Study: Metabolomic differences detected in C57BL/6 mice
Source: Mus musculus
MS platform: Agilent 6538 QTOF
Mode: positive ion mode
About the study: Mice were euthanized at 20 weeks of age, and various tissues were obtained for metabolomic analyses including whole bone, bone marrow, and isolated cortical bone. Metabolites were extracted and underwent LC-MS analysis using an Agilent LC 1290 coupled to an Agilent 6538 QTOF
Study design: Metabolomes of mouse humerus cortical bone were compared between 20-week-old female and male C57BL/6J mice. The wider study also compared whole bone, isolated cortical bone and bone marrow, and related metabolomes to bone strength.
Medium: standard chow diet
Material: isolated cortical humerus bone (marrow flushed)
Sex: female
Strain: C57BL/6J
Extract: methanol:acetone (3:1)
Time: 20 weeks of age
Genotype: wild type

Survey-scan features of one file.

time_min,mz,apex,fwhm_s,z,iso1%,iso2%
2.55,1229.714,1.4e3,7,-,-,-
2.57,532.355,5.4e3,11,-,-,-
2.57,906.788,3.8e3,12,-,-,-
2.57,489.298,3.7e3,22,-,-,-
2.57,507.802,3.3e3,8,-,-,-
2.57,146.115,2.8e3,74,-,-,-
2.57,1110.744,2.5e3,15,-,-,-
2.57,149.110,2.5e3,22,-,-,-
2.57,369.880,2.3e3,23,-,-,-
2.57,1076.764,2.3e3,26,-,-,-
2.57,178.117,2.2e3,38,-,-,-
2.57,675.805,2.1e3,12,-,-,-
2.57,1195.730,2.0e3,16,-,-,-
2.57,896.768,1.9e3,11,-,-,-
2.57,947.757,1.9e3,20,-,-,-
2.57,829.834,1.4e3,7,-,-,-
2.60,668.844,6.3e3,23,-,-,-
2.60,889.798,4.5e3,20,-,-,-
2.60,319.953,3.8e3,16,-,-,-
2.60,297.974,3.3e3,15,-,-,-
2.60,132.099,2.9e3,49,-,-,-
2.60,142.119,2.8e3,35,-,-,-
2.60,250.196,2.7e3,38,-,-,-
2.60,1025.769,2.6e3,25,-,-,-
2.60,574.865,2.2e3,20,-,-,-
2.60,171.146,2.0e3,71,-,-,-
2.60,163.125,2.0e3,23,-,-,-
2.60,999.773,1.7e3,14,-,-,-
2.60,1280.723,1.6e3,23,-,-,-
2.60,964.747,1.6e3,11,-,-,-
2.60,301.895,1.5e3,20,-,-,-
2.60,1045.575,1.3e3,12,-,-,-
2.60,1382.687,1.3e3,11,-,-,-
2.62,511.830,5.9e3,19,2,49,-
2.62,972.634,4.5e3,19,1,50,-
2.62,685.350,4.4e3,14,1,30,-
2.62,940.794,3.8e3,26,-,-,-
2.62,957.785,3.8e3,19,-,-,-
2.62,396.211,3.5e3,11,-,-,-
2.62,625.863,3.5e3,25,-,-,-
2.62,154.120,2.7e3,46,-,-,-
2.62,794.796,2.6e3,20,-,-,-
2.62,642.847,2.4e3,22,-,-,-
2.62,235.980,1.6e3,16,-,-,-
2.62,846.808,1.6e3,10,-,-,-
2.62,884.581,1.3e3,11,-,-,-
2.62,1365.708,1.2e3,8,-,-,-
2.64,804.819,6.0e3,25,-,-,-
2.64,508.280,5.1e3,25,2,59,-
2.64,573.832,5.1e3,10,-,-,-
2.64,872.805,4.9e3,25,-,-,-
2.64,489.882,4.0e3,16,-,-,-
2.64,534.282,3.6e3,8,-,-,-
2.64,658.817,3.2e3,22,-,-,-
2.64,1008.778,3.1e3,25,-,-,-
2.64,726.802,3.0e3,22,-,-,-
2.64,605.267,2.8e3,18,-,-,-
2.64,1093.755,2.6e3,20,-,-,-
2.64,180.133,2.5e3,15,-,-,-
2.64,126.969,2.2e3,23,-,-,-
2.64,1212.733,1.9e3,26,-,-,-
2.64,998.752,1.7e3,29,-,-,-
2.64,1229.729,1.7e3,7,-,-,-
2.64,982.785,1.5e3,11,-,-,-
2.64,1015.741,1.4e3,18,-,-,-
2.64,1348.697,1.3e3,8,-,-,-
2.66,736.831,6.2e3,26,-,-,-
2.66,693.843,4.2e3,8,-,-,-
2.66,557.874,4.1e3,12,-,-,-
2.66,387.941,4.0e3,15,-,-,-
2.66,461.188,2.5e3,8,-,-,-
2.66,455.930,2.4e3,16,-,-,-
2.66,280.981,2.3e3,16,-,-,-
2.66,930.766,2.3e3,10,-,-,-
2.66,1144.748,2.0e3,12,-,-,-
2.66,479.782,2.0e3,19,-,-,-
2.66,829.824,1.9e3,10,-,-,-
2.66,1033.780,1.9e3,11,-,-,-
2.66,570.837,1.7e3,11,-,-,-
2.66,897.819,1.7e3,10,-,-,-
2.66,727.871,1.6e3,7,-,-,-
2.66,1151.711,1.6e3,22,-,-,-
2.66,711.813,1.6e3,11,-,-,-
2.66,659.889,1.6e3,10,-,-,-
2.66,1263.733,1.5e3,8,-,-,-
2.66,1066.738,1.4e3,25,-,-,-
2.66,914.800,1.3e3,10,-,-,-
2.66,1050.775,1.2e3,8,-,-,-
2.66,1297.705,1.2e3,12,-,-,-
2.69,719.843,6.7e3,10,-,-,-
2.69,651.855,6.5e3,27,-,-,-
2.69,523.804,6.0e3,15,-,-,-
2.69,855.819,4.1e3,11,-,-,-
2.69,421.896,3.9e3,11,-,-,-
2.69,923.805,3.8e3,11,-,-,-
2.69,404.905,3.7e3,8,-,-,-
2.69,929.593,3.5e3,14,-,-,-
2.69,505.852,3.3e3,27,-,-,-
2.69,991.787,3.1e3,10,-,-,-
2.69,473.813,2.6e3,18,-,-,-
